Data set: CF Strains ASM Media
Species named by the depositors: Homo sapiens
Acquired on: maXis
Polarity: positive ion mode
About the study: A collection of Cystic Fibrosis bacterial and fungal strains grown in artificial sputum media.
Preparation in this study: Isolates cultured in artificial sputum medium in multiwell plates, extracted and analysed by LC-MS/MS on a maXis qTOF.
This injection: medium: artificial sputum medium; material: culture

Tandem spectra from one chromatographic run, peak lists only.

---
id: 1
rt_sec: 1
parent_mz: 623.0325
masses: [115.061, 189.009, 190.027, 228.004, 247.932, 248.976, 274.936, 287.943, 291.932, 292.005, 308.941, 327.973, 331.958, 333.946, 345.809, 351.958, 353.959, 354.943, 391.973, 393.969, 413.976, 414.956, 415.971, 455.988, 457.983, 475.996, 477.991, 478.992, 540.006, 540.098, 541.006, 558.018, 559.016, 602.031, 621.484, 623.032]
heights: [4, 6, 4, 4, 5, 7, 4, 4, 4, 4, 5, 4, 6, 6, 4, 12, 8, 5, 7, 35, 13, 4, 9, 15, 6, 17, 37, 5, 66, 5, 10, 20, 5, 5, 5, 100]

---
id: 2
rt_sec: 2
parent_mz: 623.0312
masses: [101.987, 143.157, 180.974, 207.992, 208.979, 287.946, 289.942, 290.919, 320.193, 330.786, 332.952, 333.936, 351.959, 352.954, 354.936, 393.967, 394.014, 395.955, 413.979, 415.972, 455.985, 456.988, 457.981, 475.990, 477.990, 478.094, 478.986, 495.994, 540.004, 541.012, 541.078, 558.013, 558.095, 559.019, 621.407, 623.031]
heights: [5, 6, 5, 6, 6, 7, 10, 7, 5, 5, 6, 9, 8, 5, 7, 25, 6, 6, 16, 29, 12, 6, 12, 36, 39, 5, 7, 5, 85, 17, 5, 30, 6, 5, 5, 100]

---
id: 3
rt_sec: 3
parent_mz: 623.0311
masses: [111.994, 121.997, 125.990, 134.089, 149.950, 224.987, 245.937, 269.932, 285.953, 287.945, 289.944, 290.925, 291.938, 329.959, 331.956, 336.948, 351.953, 354.940, 373.970, 393.972, 394.964, 413.977, 415.970, 455.990, 457.985, 475.990, 476.990, 477.984, 494.008, 496.005, 520.241, 540.006, 541.009, 558.017, 559.014, 623.031]
heights: [7, 6, 11, 5, 7, 5, 5, 6, 5, 7, 13, 7, 11, 6, 7, 7, 9, 8, 7, 19, 6, 15, 8, 14, 6, 32, 6, 48, 7, 9, 5, 94, 23, 31, 7, 100]

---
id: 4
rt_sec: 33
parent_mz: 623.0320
masses: [136.058, 186.963, 247.930, 267.940, 269.934, 285.955, 289.942, 291.944, 292.924, 331.956, 333.927, 334.085, 337.962, 349.959, 351.963, 353.976, 371.967, 373.960, 393.968, 395.967, 411.981, 413.981, 415.972, 429.317, 455.990, 458.987, 475.993, 477.987, 478.072, 478.989, 540.005, 541.008, 541.076, 558.018, 559.018, 623.034]
heights: [6, 6, 6, 6, 9, 7, 9, 6, 5, 9, 8, 5, 5, 12, 21, 6, 5, 8, 16, 5, 5, 15, 10, 5, 9, 6, 28, 34, 7, 8, 100, 6, 5, 21, 10, 93]

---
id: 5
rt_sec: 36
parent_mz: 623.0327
masses: [87.991, 125.994, 247.932, 250.915, 270.983, 271.931, 272.931, 274.936, 287.947, 289.940, 290.928, 329.959, 331.955, 335.919, 336.944, 349.964, 351.960, 371.968, 373.962, 393.970, 413.974, 415.971, 455.987, 468.554, 475.997, 477.988, 478.987, 479.091, 487.090, 495.996, 505.526, 540.006, 541.006, 558.018, 602.019, 623.033]
heights: [5, 9, 5, 8, 6, 8, 5, 7, 5, 6, 6, 7, 15, 6, 5, 7, 14, 5, 6, 35, 12, 11, 25, 6, 19, 21, 16, 6, 5, 8, 5, 100, 20, 19, 5, 99]

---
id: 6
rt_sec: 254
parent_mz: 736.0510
masses: [182.896, 187.106, 253.079, 259.087, 263.878, 268.157, 318.070, 342.200, 345.167, 371.043, 397.027, 400.822, 415.120, 430.228, 458.242, 460.896, 468.249, 478.873, 481.740, 484.265, 534.898, 552.829, 570.913, 585.328, 603.643, 606.861, 611.330, 614.855, 620.051, 644.012, 644.311, 645.010, 645.315, 676.367, 696.701, 708.144]
heights: [9, 45, 12, 8, 8, 12, 11, 8, 12, 13, 12, 9, 9, 9, 10, 15, 10, 12, 11, 10, 8, 8, 11, 13, 19, 8, 9, 9, 9, 100, 12, 13, 10, 11, 8, 11]

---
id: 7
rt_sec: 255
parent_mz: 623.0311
masses: [84.077, 170.054, 218.200, 224.991, 248.975, 254.933, 269.935, 277.777, 289.947, 299.144, 307.961, 309.093, 321.903, 332.992, 347.975, 349.970, 351.963, 353.957, 354.941, 376.844, 393.308, 393.966, 413.974, 415.968, 437.520, 448.970, 455.984, 457.991, 475.995, 477.990, 495.944, 496.980, 540.007, 558.013, 602.018, 623.031]
heights: [8, 9, 8, 10, 11, 7, 12, 7, 9, 7, 7, 8, 7, 8, 8, 9, 10, 10, 11, 7, 7, 33, 8, 29, 8, 7, 25, 8, 23, 30, 7, 8, 100, 42, 12, 89]

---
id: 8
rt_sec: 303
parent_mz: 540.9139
masses: [133.082, 149.957, 153.001, 154.995, 157.801, 200.956, 202.951, 209.059, 210.068, 225.057, 226.061, 264.033, 273.151, 274.025, 275.905, 277.883, 285.090, 292.716, 294.245, 347.045, 351.104, 352.854, 352.946, 353.952, 354.945, 355.949, 356.941, 379.033, 380.035, 381.029, 381.075, 382.035, 444.922, 459.955, 538.914, 540.910]
heights: [6, 6, 16, 17, 6, 10, 16, 6, 36, 11, 14, 7, 6, 8, 6, 6, 7, 6, 7, 7, 6, 7, 64, 12, 70, 15, 6, 100, 32, 82, 9, 35, 15, 8, 28, 51]

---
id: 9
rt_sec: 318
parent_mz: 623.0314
masses: [125.991, 149.943, 183.954, 185.002, 269.933, 285.954, 287.947, 292.930, 308.942, 329.961, 333.945, 335.128, 336.951, 344.181, 351.957, 353.962, 354.937, 371.959, 393.970, 395.966, 400.364, 413.975, 415.969, 431.131, 455.986, 457.986, 475.989, 477.988, 494.007, 539.777, 540.008, 541.006, 558.018, 559.018, 602.027, 623.030]
heights: [8, 11, 6, 7, 9, 6, 7, 10, 6, 8, 7, 6, 8, 7, 10, 7, 6, 6, 18, 11, 6, 25, 8, 6, 20, 8, 18, 32, 9, 7, 93, 9, 33, 10, 7, 100]

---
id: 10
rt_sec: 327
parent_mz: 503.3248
masses: [58.965, 159.069, 162.054, 186.093, 191.994, 207.763, 208.133, 230.098, 235.030, 242.156, 243.154, 243.729, 244.131, 244.169, 245.172, 246.177, 260.163, 261.166, 262.170, 276.089, 277.051, 299.014, 300.997, 304.809, 317.053, 326.171, 328.235, 333.101, 342.100, 355.266, 371.079, 380.992, 406.097, 409.038, 413.008, 436.996]
heights: [3, 5, 3, 3, 4, 2, 2, 3, 4, 3, 2, 2, 4, 100, 35, 4, 54, 22, 2, 2, 3, 3, 3, 2, 2, 2, 3, 3, 2, 2, 2, 3, 2, 3, 2, 4]

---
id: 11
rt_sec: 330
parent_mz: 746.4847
masses: [57.904, 111.117, 129.052, 131.004, 166.924, 171.962, 183.068, 186.169, 190.962, 204.086, 218.868, 243.160, 244.167, 245.172, 251.078, 260.163, 261.169, 281.176, 312.159, 359.927, 446.156, 460.794, 474.957, 501.026, 503.010, 556.977, 594.956, 601.818, 621.081, 625.930, 630.035, 632.987, 646.098, 650.212, 652.190, 705.976]
heights: [10, 9, 12, 10, 7, 10, 8, 7, 8, 9, 7, 7, 100, 16, 10, 80, 8, 9, 7, 7, 11, 7, 7, 6, 11, 7, 7, 9, 9, 11, 6, 7, 6, 7, 7, 8]

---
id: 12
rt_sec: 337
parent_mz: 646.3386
masses: [94.065, 135.006, 200.887, 202.120, 214.117, 217.124, 259.040, 259.870, 260.164, 260.209, 261.170, 281.046, 290.103, 326.093, 330.982, 333.130, 367.072, 369.165, 406.923, 409.172, 409.209, 410.163, 431.239, 474.243, 480.044, 480.854, 518.864, 523.089, 533.005, 557.189, 569.000, 573.062, 582.225, 643.372, 644.000, 644.336]
heights: [11, 10, 8, 7, 7, 9, 7, 8, 100, 9, 14, 6, 7, 6, 8, 8, 8, 6, 7, 9, 8, 6, 7, 7, 7, 7, 8, 6, 7, 6, 6, 7, 6, 7, 8, 7]

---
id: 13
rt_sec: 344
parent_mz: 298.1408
masses: [79.050, 118.066, 123.080, 132.043, 133.064, 134.056, 144.045, 145.104, 154.070, 156.043, 159.064, 160.065, 162.053, 171.090, 172.022, 172.076, 174.038, 177.039, 184.076, 186.090, 192.071, 196.074, 211.060, 215.026, 223.059, 224.069, 224.107, 225.073, 235.100, 238.084, 240.113, 250.077, 265.142, 280.266, 281.270, 284.080]
heights: [10, 6, 7, 7, 7, 8, 7, 5, 7, 6, 14, 9, 16, 7, 8, 25, 9, 13, 6, 8, 6, 20, 8, 8, 16, 100, 11, 21, 7, 7, 9, 6, 8, 8, 7, 8]

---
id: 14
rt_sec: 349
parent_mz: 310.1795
masses: [95.047, 145.054, 147.075, 159.067, 160.037, 166.047, 172.076, 172.975, 173.078, 174.088, 177.039, 180.078, 183.064, 184.076, 185.079, 186.095, 196.077, 197.075, 198.091, 199.093, 200.102, 201.107, 205.078, 211.093, 214.124, 224.068, 224.938, 225.066, 234.089, 239.098, 240.098, 282.183, 292.168, 296.202, 308.160, 310.180]
heights: [10, 8, 8, 84, 9, 12, 44, 8, 15, 10, 11, 8, 25, 35, 11, 18, 30, 26, 46, 15, 10, 8, 8, 9, 9, 15, 8, 8, 8, 18, 9, 15, 8, 10, 13, 100]

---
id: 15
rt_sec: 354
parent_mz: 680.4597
masses: [110.073, 151.008, 153.006, 165.136, 208.945, 232.180, 258.880, 271.160, 274.098, 307.014, 335.019, 339.206, 342.203, 344.151, 364.945, 373.186, 394.409, 399.128, 401.156, 408.206, 415.233, 430.149, 441.069, 445.002, 448.953, 455.115, 456.859, 466.139, 495.258, 511.047, 511.078, 512.670, 545.385, 591.016, 622.025, 680.460]
heights: [50, 45, 47, 35, 45, 64, 48, 40, 43, 42, 35, 54, 51, 36, 50, 40, 36, 51, 38, 35, 43, 37, 36, 53, 54, 46, 38, 37, 34, 43, 42, 39, 37, 40, 52, 100]

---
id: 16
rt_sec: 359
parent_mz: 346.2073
masses: [91.054, 109.075, 131.070, 132.041, 145.052, 146.058, 149.011, 161.084, 162.054, 167.989, 170.098, 173.073, 174.077, 176.063, 184.875, 187.082, 188.095, 197.100, 198.093, 200.055, 200.093, 201.060, 201.099, 209.118, 227.083, 276.228, 285.193, 286.197, 287.182, 313.191, 313.226, 313.262, 313.301, 314.192, 315.204, 324.207]
heights: [7, 6, 7, 8, 7, 8, 6, 8, 7, 7, 10, 7, 8, 6, 7, 10, 10, 8, 7, 7, 8, 6, 6, 6, 7, 7, 12, 14, 7, 100, 10, 8, 6, 13, 6, 8]

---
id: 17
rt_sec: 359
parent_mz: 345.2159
masses: [123.135, 145.054, 147.067, 159.061, 160.036, 170.106, 171.061, 172.064, 173.069, 174.079, 175.091, 176.052, 184.072, 186.853, 187.081, 188.954, 197.073, 198.057, 198.089, 199.060, 200.056, 202.097, 209.037, 213.069, 213.101, 214.071, 215.082, 225.063, 259.975, 270.183, 285.189, 313.191, 314.197, 314.245, 326.258, 345.215]
heights: [5, 6, 6, 6, 5, 4, 6, 6, 6, 12, 7, 6, 7, 4, 11, 5, 5, 7, 6, 5, 7, 5, 6, 5, 6, 7, 7, 5, 5, 5, 6, 100, 9, 6, 7, 6]

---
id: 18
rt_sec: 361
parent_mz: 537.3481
masses: [82.020, 126.053, 146.025, 164.914, 172.071, 179.141, 183.060, 184.068, 184.983, 243.883, 247.213, 256.818, 259.018, 268.170, 268.988, 269.174, 269.788, 270.046, 270.185, 270.912, 271.188, 280.803, 283.157, 291.031, 308.154, 317.209, 333.991, 351.138, 362.239, 365.869, 367.933, 371.204, 439.260, 493.053, 517.249, 519.580]
heights: [9, 12, 10, 8, 9, 14, 8, 11, 9, 12, 7, 7, 8, 100, 7, 22, 10, 8, 62, 12, 11, 12, 12, 9, 8, 8, 7, 11, 9, 8, 10, 8, 7, 9, 9, 10]

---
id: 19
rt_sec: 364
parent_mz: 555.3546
masses: [92.977, 158.058, 166.177, 183.068, 184.070, 187.999, 193.907, 200.068, 210.099, 212.098, 215.090, 249.138, 250.965, 265.109, 268.164, 269.172, 270.184, 270.230, 271.185, 273.167, 277.237, 284.805, 285.829, 286.061, 286.178, 287.180, 337.096, 356.222, 371.024, 396.856, 424.078, 437.193, 438.188, 460.815, 478.855, 526.075]
heights: [4, 4, 5, 4, 6, 4, 4, 6, 5, 5, 5, 5, 5, 4, 8, 9, 65, 6, 19, 4, 5, 5, 5, 6, 100, 42, 5, 5, 4, 5, 4, 7, 6, 5, 5, 5]

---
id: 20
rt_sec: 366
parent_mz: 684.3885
masses: [92.870, 108.873, 129.991, 158.992, 176.905, 209.984, 224.092, 258.986, 264.964, 268.169, 269.172, 270.186, 271.148, 271.187, 272.189, 272.994, 274.138, 274.181, 286.178, 326.125, 328.196, 339.180, 387.018, 437.196, 437.270, 438.192, 439.203, 443.000, 447.976, 471.191, 508.166, 519.036, 525.742, 555.084, 557.893, 666.447]
heights: [2, 1, 2, 2, 2, 2, 2, 1, 2, 14, 4, 100, 2, 25, 2, 1, 1, 1, 1, 1, 2, 1, 1, 3, 2, 4, 1, 1, 1, 1, 1, 1, 1, 1, 1, 2]

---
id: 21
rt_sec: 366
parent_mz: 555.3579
masses: [126.050, 159.064, 160.076, 166.031, 190.068, 190.842, 195.981, 229.113, 229.772, 259.828, 268.169, 269.018, 269.168, 270.183, 271.156, 271.188, 272.193, 273.109, 277.072, 286.179, 287.191, 288.189, 288.298, 298.248, 306.154, 356.140, 361.993, 366.969, 373.156, 392.863, 397.046, 437.191, 438.199, 464.017, 487.894, 509.202]
heights: [10, 6, 7, 7, 8, 7, 6, 10, 8, 7, 13, 9, 8, 100, 8, 12, 7, 6, 9, 69, 11, 11, 6, 7, 8, 6, 9, 7, 7, 9, 8, 36, 16, 6, 9, 6]

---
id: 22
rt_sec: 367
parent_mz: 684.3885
masses: [60.000, 159.087, 184.073, 207.039, 207.088, 230.225, 249.227, 260.069, 267.113, 268.169, 269.173, 269.974, 270.183, 270.919, 271.190, 271.239, 272.195, 274.184, 280.321, 328.243, 340.144, 348.065, 351.287, 360.282, 437.197, 438.196, 439.197, 441.070, 455.200, 491.060, 506.899, 512.140, 595.146, 623.233, 640.034, 645.003]
heights: [5, 4, 5, 5, 5, 6, 5, 4, 5, 19, 10, 4, 100, 4, 28, 4, 9, 5, 4, 4, 4, 4, 5, 5, 23, 8, 8, 6, 4, 4, 4, 6, 5, 4, 4, 5]

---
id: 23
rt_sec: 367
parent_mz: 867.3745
masses: [183.782, 204.027, 210.973, 246.772, 294.190, 297.219, 307.133, 331.022, 333.991, 401.368, 415.229, 437.195, 438.195, 440.152, 449.067, 451.273, 453.166, 454.166, 455.180, 456.422, 457.030, 491.184, 492.096, 500.315, 504.150, 556.026, 605.535, 662.246, 679.059, 703.877, 775.061, 784.217, 821.228, 824.992, 833.292, 858.499]
heights: [4, 8, 9, 9, 4, 6, 5, 5, 5, 5, 4, 15, 4, 5, 4, 4, 100, 40, 31, 6, 6, 5, 6, 4, 6, 6, 9, 6, 8, 4, 6, 5, 4, 5, 6, 5]

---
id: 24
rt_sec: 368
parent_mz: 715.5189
masses: [117.090, 159.090, 163.150, 176.135, 239.238, 240.255, 265.254, 280.267, 282.280, 283.280, 289.196, 299.304, 300.307, 302.167, 308.298, 308.755, 414.104, 431.433, 436.979, 437.189, 438.198, 438.252, 489.120, 490.136, 531.790, 575.510, 576.502, 577.305, 577.518, 577.564, 578.520, 578.581, 619.497, 623.119, 630.974, 658.195]
heights: [18, 11, 14, 11, 18, 10, 10, 12, 30, 28, 12, 100, 30, 13, 12, 8, 11, 8, 9, 17, 13, 9, 10, 11, 9, 10, 12, 10, 29, 20, 24, 13, 10, 9, 11, 11]

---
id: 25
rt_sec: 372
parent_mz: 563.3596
masses: [134.006, 167.181, 168.972, 200.985, 210.087, 222.040, 235.884, 256.866, 271.193, 272.209, 273.190, 283.019, 284.200, 286.188, 288.191, 289.774, 291.126, 291.160, 292.167, 293.170, 293.212, 294.181, 294.225, 295.185, 310.176, 311.116, 322.170, 333.188, 370.193, 390.431, 396.801, 408.138, 433.144, 438.135, 484.330, 492.139]
heights: [4, 5, 6, 6, 6, 5, 5, 5, 6, 6, 10, 7, 4, 5, 6, 5, 4, 5, 74, 28, 5, 100, 8, 22, 4, 4, 6, 9, 5, 5, 4, 5, 5, 6, 5, 5]

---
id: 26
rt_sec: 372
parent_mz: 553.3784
masses: [61.070, 81.067, 104.872, 116.104, 127.086, 132.837, 146.056, 160.073, 166.947, 171.813, 172.072, 197.090, 206.981, 209.802, 238.900, 251.214, 253.076, 269.960, 270.183, 271.190, 272.199, 273.079, 273.203, 278.191, 284.003, 284.199, 284.905, 285.204, 286.182, 287.185, 294.173, 326.089, 346.005, 381.279, 437.190, 472.128]
heights: [2, 2, 2, 2, 2, 2, 2, 2, 2, 2, 3, 2, 1, 1, 2, 2, 2, 2, 37, 5, 35, 2, 4, 2, 2, 100, 2, 22, 8, 2, 2, 2, 2, 2, 2, 2]

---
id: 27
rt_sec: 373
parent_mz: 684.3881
masses: [149.009, 163.071, 171.017, 177.072, 189.003, 221.078, 229.092, 270.184, 271.183, 272.127, 272.200, 273.205, 274.203, 275.007, 294.190, 331.152, 357.138, 360.852, 375.009, 409.155, 412.239, 416.124, 437.203, 462.908, 475.906, 484.811, 526.303, 538.997, 543.061, 593.105, 598.107, 604.165, 612.722, 620.164, 622.116, 623.039]
heights: [7, 6, 5, 8, 7, 7, 7, 100, 23, 8, 66, 15, 5, 5, 11, 6, 7, 5, 6, 5, 10, 9, 5, 6, 5, 8, 5, 6, 8, 5, 7, 7, 6, 6, 7, 8]

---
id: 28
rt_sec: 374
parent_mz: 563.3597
masses: [65.067, 89.057, 93.069, 111.075, 166.098, 166.978, 180.135, 181.046, 204.100, 213.025, 213.124, 229.062, 256.716, 268.164, 270.191, 272.201, 273.206, 274.204, 275.208, 281.893, 285.184, 288.196, 288.244, 289.200, 292.165, 293.167, 294.182, 294.825, 295.186, 297.219, 300.180, 311.176, 312.190, 324.952, 356.958, 499.105]
heights: [4, 4, 3, 4, 4, 4, 4, 3, 3, 4, 4, 4, 4, 3, 5, 14, 19, 5, 3, 3, 4, 8, 3, 13, 55, 6, 100, 4, 15, 3, 3, 3, 6, 3, 4, 3]

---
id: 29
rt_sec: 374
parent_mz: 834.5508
masses: [51.000, 169.075, 170.814, 172.988, 178.201, 184.071, 199.060, 230.161, 238.222, 257.957, 270.183, 271.185, 272.202, 273.201, 280.347, 287.188, 288.195, 288.899, 292.167, 293.170, 293.853, 294.183, 294.699, 295.108, 295.187, 296.191, 297.192, 310.176, 312.194, 313.192, 457.506, 562.456, 563.357, 564.352, 565.373, 566.376]
heights: [2, 1, 1, 1, 2, 1, 1, 1, 1, 1, 2, 1, 7, 4, 1, 1, 4, 1, 39, 10, 2, 100, 1, 1, 21, 2, 2, 4, 5, 3, 1, 1, 2, 2, 4, 2]

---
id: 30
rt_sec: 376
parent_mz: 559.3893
masses: [115.036, 160.069, 160.940, 169.021, 174.090, 185.089, 185.790, 186.091, 192.965, 209.774, 220.022, 226.985, 236.278, 239.113, 244.159, 258.148, 265.126, 270.052, 270.184, 270.941, 271.186, 271.223, 272.128, 272.201, 272.307, 273.203, 274.203, 283.725, 285.204, 288.195, 289.197, 290.208, 292.168, 294.190, 310.174, 472.703]
heights: [2, 2, 1, 2, 2, 1, 1, 2, 2, 2, 1, 1, 2, 2, 2, 2, 1, 2, 66, 2, 17, 2, 2, 84, 1, 23, 2, 1, 2, 100, 20, 4, 2, 2, 2, 2]

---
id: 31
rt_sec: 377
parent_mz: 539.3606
masses: [155.934, 157.155, 159.070, 172.082, 176.863, 186.093, 186.126, 189.061, 209.169, 236.122, 249.161, 264.114, 264.999, 266.231, 266.925, 269.957, 270.185, 270.774, 270.876, 271.190, 272.200, 273.003, 273.203, 274.747, 274.793, 275.090, 275.126, 322.220, 323.106, 329.974, 331.120, 357.277, 367.132, 423.210, 433.934, 447.152]
heights: [2, 2, 1, 2, 2, 2, 3, 2, 3, 2, 2, 2, 1, 1, 2, 2, 100, 2, 2, 14, 91, 2, 9, 2, 2, 2, 2, 2, 2, 2, 2, 2, 1, 1, 2, 2]

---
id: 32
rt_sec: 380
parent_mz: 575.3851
masses: [69.058, 92.050, 132.075, 148.016, 159.064, 193.119, 202.131, 238.953, 243.926, 260.165, 261.166, 270.192, 271.190, 271.815, 272.088, 272.199, 284.171, 288.142, 288.196, 289.200, 290.201, 292.161, 293.076, 294.193, 296.208, 303.173, 308.182, 310.174, 311.180, 312.197, 325.275, 357.074, 365.185, 392.941, 529.033, 573.361]
heights: [13, 18, 12, 10, 9, 11, 14, 16, 11, 43, 8, 10, 15, 9, 12, 27, 13, 12, 100, 37, 12, 9, 8, 8, 9, 22, 14, 8, 10, 10, 11, 9, 9, 11, 10, 13]

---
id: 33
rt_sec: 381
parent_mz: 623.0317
masses: [208.968, 226.916, 231.909, 248.982, 249.989, 250.981, 269.930, 270.003, 270.956, 276.946, 287.953, 289.947, 304.948, 331.952, 332.938, 333.953, 348.309, 351.959, 371.974, 391.979, 393.972, 413.984, 414.957, 415.974, 420.324, 455.990, 456.987, 475.990, 476.052, 477.988, 510.498, 540.008, 541.012, 558.016, 609.410, 623.033]
heights: [8, 8, 7, 7, 7, 7, 8, 7, 7, 8, 9, 10, 7, 12, 7, 14, 8, 11, 8, 10, 16, 12, 8, 11, 7, 11, 8, 18, 7, 34, 9, 72, 25, 43, 7, 100]

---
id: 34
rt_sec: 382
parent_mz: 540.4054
masses: [157.120, 159.064, 162.062, 163.010, 193.028, 232.853, 236.110, 238.106, 265.799, 270.183, 271.184, 271.213, 272.198, 272.238, 273.208, 273.716, 283.893, 294.971, 295.955, 329.909, 366.942, 371.165, 375.013, 379.906, 392.937, 395.127, 395.207, 396.211, 397.228, 428.864, 456.316, 469.243, 478.212, 479.295, 515.609, 516.318]
heights: [7, 9, 12, 12, 11, 6, 11, 9, 10, 100, 25, 12, 85, 22, 28, 8, 12, 9, 8, 6, 16, 11, 7, 6, 14, 7, 8, 7, 10, 8, 8, 8, 9, 8, 9, 6]

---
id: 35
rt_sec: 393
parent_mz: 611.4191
masses: [95.086, 174.052, 178.057, 199.090, 204.060, 212.106, 246.988, 272.168, 273.043, 274.144, 280.946, 283.280, 293.928, 296.200, 298.215, 298.265, 298.928, 299.217, 299.337, 300.220, 314.211, 315.216, 316.215, 318.190, 327.228, 340.023, 368.242, 439.080, 443.121, 458.395, 465.165, 508.390, 521.149, 533.248, 541.992, 594.089]
heights: [4, 7, 4, 4, 4, 4, 3, 4, 3, 3, 4, 4, 4, 9, 100, 4, 3, 19, 3, 3, 71, 15, 4, 3, 3, 3, 3, 4, 3, 3, 3, 3, 3, 4, 5, 3]

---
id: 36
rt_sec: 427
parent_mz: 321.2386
masses: [95.099, 105.033, 115.053, 118.918, 120.046, 136.933, 158.058, 159.066, 162.080, 170.056, 170.082, 172.073, 177.038, 182.093, 183.065, 184.075, 189.105, 190.951, 191.056, 193.064, 195.091, 196.078, 196.780, 197.104, 198.090, 198.131, 199.097, 205.130, 208.773, 210.090, 212.101, 212.141, 217.136, 238.115, 252.138, 270.183]
heights: [10, 17, 13, 9, 11, 10, 8, 46, 8, 16, 9, 50, 8, 10, 23, 54, 9, 9, 13, 8, 10, 19, 8, 10, 100, 13, 21, 11, 9, 20, 11, 12, 8, 18, 9, 8]

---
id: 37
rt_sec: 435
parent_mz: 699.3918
masses: [111.041, 115.074, 129.057, 137.131, 151.035, 159.060, 164.090, 171.069, 184.003, 184.072, 184.181, 211.979, 217.074, 315.105, 317.135, 320.211, 333.110, 345.163, 349.977, 358.421, 396.259, 407.277, 408.278, 410.298, 445.259, 503.241, 504.251, 529.258, 530.778, 537.089, 553.336, 554.325, 604.539, 605.553, 654.966, 699.393]
heights: [8, 12, 8, 8, 8, 11, 9, 10, 8, 48, 10, 11, 9, 32, 8, 8, 12, 10, 9, 9, 8, 54, 17, 10, 9, 26, 29, 11, 10, 8, 22, 13, 11, 8, 10, 100]

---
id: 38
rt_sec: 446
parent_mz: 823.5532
masses: [47.981, 153.122, 168.969, 204.089, 221.135, 265.064, 357.187, 359.284, 382.247, 390.388, 395.136, 409.189, 431.255, 461.498, 465.341, 471.204, 493.199, 495.090, 504.976, 525.437, 527.209, 527.319, 527.413, 527.512, 528.323, 528.417, 529.325, 530.361, 530.660, 531.231, 543.270, 549.307, 643.569, 665.416, 783.509, 821.501]
heights: [3, 3, 4, 4, 4, 3, 3, 3, 4, 4, 4, 3, 3, 4, 4, 3, 3, 3, 3, 3, 3, 100, 7, 3, 42, 3, 10, 3, 2, 3, 6, 3, 3, 3, 4, 3]

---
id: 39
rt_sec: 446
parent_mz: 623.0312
masses: [125.992, 206.967, 237.747, 245.941, 303.021, 316.925, 319.219, 326.242, 328.218, 333.951, 334.949, 351.959, 353.960, 393.972, 394.986, 413.970, 415.975, 416.951, 435.966, 446.081, 454.831, 455.985, 475.993, 477.990, 478.991, 480.000, 540.003, 540.092, 541.010, 543.400, 558.020, 559.023, 560.014, 582.997, 602.613, 623.034]
heights: [7, 7, 9, 8, 7, 7, 10, 20, 7, 8, 11, 9, 9, 12, 8, 16, 9, 8, 8, 7, 8, 22, 10, 26, 9, 8, 49, 7, 8, 8, 24, 8, 8, 7, 9, 100]

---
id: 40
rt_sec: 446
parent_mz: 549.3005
masses: [80.947, 104.991, 119.001, 119.083, 159.815, 184.132, 194.124, 200.082, 215.070, 215.096, 233.109, 242.284, 247.205, 251.119, 251.185, 254.241, 261.156, 275.123, 287.172, 291.238, 293.693, 303.357, 351.138, 353.889, 377.948, 379.170, 379.709, 380.175, 381.171, 404.226, 443.306, 460.269, 465.247, 475.196, 534.581, 546.309]
heights: [11, 17, 5, 5, 6, 7, 5, 7, 5, 6, 8, 6, 12, 6, 9, 6, 5, 6, 5, 6, 7, 5, 6, 8, 6, 100, 5, 26, 9, 8, 6, 5, 6, 6, 6, 6]
